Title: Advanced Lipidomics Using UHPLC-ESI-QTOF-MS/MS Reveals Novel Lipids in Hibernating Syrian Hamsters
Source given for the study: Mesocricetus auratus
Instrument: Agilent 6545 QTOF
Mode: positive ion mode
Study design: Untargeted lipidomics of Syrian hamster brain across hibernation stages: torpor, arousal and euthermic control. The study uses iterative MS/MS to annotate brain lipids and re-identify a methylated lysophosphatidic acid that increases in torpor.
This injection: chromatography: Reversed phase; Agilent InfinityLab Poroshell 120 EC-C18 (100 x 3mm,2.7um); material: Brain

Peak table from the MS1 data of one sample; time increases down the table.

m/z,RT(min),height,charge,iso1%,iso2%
112.1118,7.40,2.5e2,-,-,-
984.4914,7.43,9.9e2,1,56,-
903.4931,7.43,9.6e2,1,34,-
430.2921,7.43,8.6e2,-,-,-
682.5562,7.43,7.2e2,1,53,-
727.5828,7.43,4.9e2,-,-,-
695.5880,7.43,4.6e2,-,-,-
167.1537,7.43,4.0e2,-,-,-
722.5537,7.45,1.4e3,1,60,-
444.3787,7.45,1.1e3,-,-,-
818.6025,7.45,7.8e2,1,65,-
585.4819,7.45,5.9e2,-,-,-
753.5543,7.45,4.9e2,-,-,-
1039.3127,7.45,4.5e2,1,93,93
399.3555,7.45,3.9e2,-,-,-
651.5660,7.45,3.2e2,-,-,-
213.0083,7.45,3.1e2,-,-,-
828.5507,7.47,1.4e3,1,45,-
828.4734,7.47,8.1e2,1,61,-
196.1809,7.47,3.2e2,-,-,-
176.1368,7.47,2.8e2,-,-,-
608.3863,7.47,2.6e2,-,-,-
910.4754,7.49,4.0e2,-,-,-
447.3456,7.49,4.0e2,-,-,-
155.1544,7.49,3.6e2,-,-,-
558.4219,7.49,3.5e2,-,-,-
603.5340,7.51,1.0e3,-,-,-
456.2852,7.51,3.5e2,-,-,-
1235.8429,7.53,9.3e2,1,85,-
391.3513,7.53,4.8e2,-,-,-
628.5002,7.53,3.6e2,-,-,-
178.1228,7.53,3.5e2,-,-,-
327.2012,7.53,2.9e2,-,-,-
747.5659,7.55,5.8e2,-,-,-
401.3469,7.55,4.5e2,-,-,-
830.6072,7.55,4.2e2,-,-,-
668.5656,7.55,4.1e2,-,-,-
770.5086,7.55,3.8e2,-,-,-
942.4818,7.55,3.5e2,-,-,-
719.5934,7.57,8.1e2,1,62,-
